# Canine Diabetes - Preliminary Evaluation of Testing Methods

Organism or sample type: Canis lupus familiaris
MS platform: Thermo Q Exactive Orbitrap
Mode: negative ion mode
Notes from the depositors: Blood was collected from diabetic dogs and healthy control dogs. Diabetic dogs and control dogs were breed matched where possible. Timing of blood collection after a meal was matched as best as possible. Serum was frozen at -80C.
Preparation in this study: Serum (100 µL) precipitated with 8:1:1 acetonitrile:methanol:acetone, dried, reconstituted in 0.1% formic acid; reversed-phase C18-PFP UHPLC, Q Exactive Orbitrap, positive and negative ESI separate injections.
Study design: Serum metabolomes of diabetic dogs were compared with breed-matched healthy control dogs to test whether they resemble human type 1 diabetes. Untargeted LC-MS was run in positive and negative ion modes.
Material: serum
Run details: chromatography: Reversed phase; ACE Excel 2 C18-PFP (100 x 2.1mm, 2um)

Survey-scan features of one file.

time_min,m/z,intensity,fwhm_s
5.75,88.900,1.1e5,1
5.76,92.007,1.9e5,62
5.79,89.076,9.1e4,2
5.81,100.988,1.3e5,7
5.82,288.052,1.1e5,5
5.83,89.075,7.2e4,4
5.87,245.114,2.2e5,4
5.87,100.988,1.1e5,3
5.87,92.025,9.2e4,8
5.89,264.055,3.3e5,7
5.89,100.988,1.1e5,1
5.91,89.075,8.4e4,2
5.91,88.965,1.8e5,16
5.94,153.023,5.2e5,11
5.95,160.842,3.7e5,19
5.95,247.013,9.6e4,5
5.95,273.146,8.9e4,2
5.95,185.043,2.9e5,5
5.95,211.981,6.9e4,53
5.96,92.025,1.3e5,4
5.96,164.836,1.1e5,19
5.96,229.033,9.7e4,5
5.96,162.839,3.3e5,19
5.97,316.078,1.0e5,3
5.97,115.040,6.8e4,8
5.99,92.025,1.4e5,2
5.99,131.035,3.2e5,6
6.00,88.899,7.6e4,2
6.00,87.045,9.4e4,4
6.02,100.988,7.1e4,1
6.03,89.075,9.2e4,4
6.04,92.025,1.5e5,3
6.04,100.988,8.0e4,1
6.06,92.007,1.8e5,10
6.06,148.025,1.6e5,51
6.07,92.025,1.8e5,3
6.08,246.073,3.1e5,2
6.08,282.050,1.3e5,2
6.09,336.066,2.4e5,3
6.09,380.054,7.9e4,3
